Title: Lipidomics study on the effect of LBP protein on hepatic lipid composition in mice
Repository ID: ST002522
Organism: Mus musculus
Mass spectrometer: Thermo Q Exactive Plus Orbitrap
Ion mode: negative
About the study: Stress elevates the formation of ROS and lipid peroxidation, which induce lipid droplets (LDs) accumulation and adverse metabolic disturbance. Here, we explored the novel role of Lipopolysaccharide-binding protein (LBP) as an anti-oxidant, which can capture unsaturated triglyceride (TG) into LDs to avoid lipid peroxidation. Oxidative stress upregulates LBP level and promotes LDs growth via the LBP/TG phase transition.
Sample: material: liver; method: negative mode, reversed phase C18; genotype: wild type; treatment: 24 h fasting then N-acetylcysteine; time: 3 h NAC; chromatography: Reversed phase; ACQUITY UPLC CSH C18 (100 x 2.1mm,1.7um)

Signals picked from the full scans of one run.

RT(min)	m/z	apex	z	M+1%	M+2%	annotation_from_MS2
12.90	832.6453	2.0e6	1	54	43
12.90	874.6996	1.4e6	1	61	18	C49H96NO11-
12.95	678.6045	1.9e7	1	47	11	C42H80NO5-
12.95	668.5763	5.1e6	-	-	-
12.95	695.5947	3.4e6	1	48	12
12.95	670.5751	1.9e6	1	40	11
12.95	792.5823	1.6e6	1	57	13
12.97	1018.7426	5.9e6	1	60	22	C55H104NO15-
13.00	685.5439	1.8e6	1	39	11
13.04	799.6675	1.4e6	1	49	15
13.07	859.6912	1.1e8	1	53	16
13.07	927.6795	4.8e6	1	56	19	C49H97N2NaO10P-
13.07	1674.3846	1.6e6	1	113	63
13.07	214.9228	1.2e6	2	16	-
13.14	872.6837	1.3e6	1	60	17	C49H94NO11-
13.27	692.6198	3.6e8	1	47	12	C43H82NO5-
13.27	682.5921	2.1e7	1	51	38
13.27	709.6103	9.6e6	1	47	15
13.27	760.6075	7.1e6	1	47	11	C44H83NNaO7-
13.27	806.5979	5.0e6	1	69	23
13.27	646.6148	4.7e6	1	46	11	C42H80NO3-
13.27	1340.2417	1.6e6	1	94	47
13.27	731.6300	1.3e6	1	46	14
13.30	698.6301	3.2e6	1	45	10	C42H84NO6-
13.34	666.6046	1.3e8	1	46	11	C41H80NO5-
13.34	656.5765	1.2e7	1	44	34
13.34	620.5990	1.8e6	1	48	10
13.36	734.5922	4.4e6	1	43	12
13.36	780.5819	3.7e6	1	57	18
13.41	856.6888	2.2e7	1	55	17	C49H94NO10-
13.41	924.6767	2.7e6	1	63	18	C50H95NNaO12-
13.41	846.6598	2.1e6	1	57	42
13.45	861.7056	1.4e6	1	49	17
13.59	873.7072	8.4e6	1	55	16
13.64	694.6352	9.4e6	1	47	12	C43H84NO5-
13.66	684.6080	2.5e6	1	49	37
13.66	711.6263	1.2e6	-	-	-
13.71	668.6206	4.0e6	1	44	11	C41H82NO5-
13.71	658.5927	1.1e6	1	45	36
13.78	706.6360	8.3e6	1	48	13	C44H84NO5-
13.78	696.6076	2.3e6	-	-	-
13.78	723.6264	1.3e6	1	47	-
13.80	712.6464	4.5e6	1	47	12	C43H86NO6-
13.88	680.6197	1.6e8	1	47	11
13.88	670.5922	1.9e7	1	45	35
13.88	697.6102	8.8e6	1	46	11
13.88	748.6074	6.6e6	1	47	11
13.88	794.5976	6.6e6	1	59	21
13.88	634.6146	2.3e6	1	44	10	C41H80NO3-
13.88	719.6306	1.2e6	1	45	12
13.90	870.7042	1.1e6	1	60	18	C50H96NO10-
14.18	678.6412	1.3e6	1	45	-
14.23	682.6359	2.5e6	1	49	10	C42H84NO5-
14.27	720.6522	1.9e6	1	51	13	C45H86NO5-
14.34	711.6258	7.9e6	1	45	12
14.34	762.6232	5.8e6	1	51	12	C44H85NNaO7-
14.37	694.6354	1.9e8	1	49	12	C43H84NO5-
14.37	684.6076	1.7e7	1	45	35
14.37	808.6135	5.5e6	1	62	22
14.37	648.6304	2.5e6	1	47	11
14.67	709.6549	1.6e6	1	26	-
14.69	696.6514	4.1e6	1	49	12	C43H86NO5-
14.69	1445.9487	1.3e6	1	85	-
14.69	686.6241	1.2e6	1	45	37
14.81	708.6515	1.2e7	1	49	13	C44H86NO5-
14.81	698.6230	2.9e6	1	48	37
14.81	725.6418	1.8e6	1	49	11
14.81	822.6292	1.3e6	1	58	21
14.81	1495.9648	1.3e6	1	100	-
15.00	1471.9596	1.6e6	1	92	-
15.02	1421.9494	7.6e6	1	88	42
15.09	1447.9640	4.3e7	1	89	44
15.14	1469.9464	2.0e6	1	92	-
15.16	723.4791	1.8e6	2	87	-
15.18	722.6674	1.5e6	1	52	12	C45H88NO5-
15.23	1473.9789	3.6e6	1	88	-
15.44	1423.9644	3.4e6	1	82	37
15.46	1472.9647	1.2e6	-	-	-
15.49	1449.9784	2.2e7	1	83	39
15.54	724.4866	1.6e6	2	85	-
15.56	1475.9947	3.7e6	1	88	42
15.81	231.9313	5.0e6	-	-	-
15.81	1452.9984	4.0e6	1	46	16
15.81	1425.9796	1.2e6	1	82	35
15.86	1479.0141	1.1e6	1	48	16
15.91	725.4939	1.8e6	2	79	-
16.77	930.8509	1.3e6	1	64	22
17.08	932.8665	1.4e6	1	64	21
18.12	248.9730	2.3e6	-	-	-
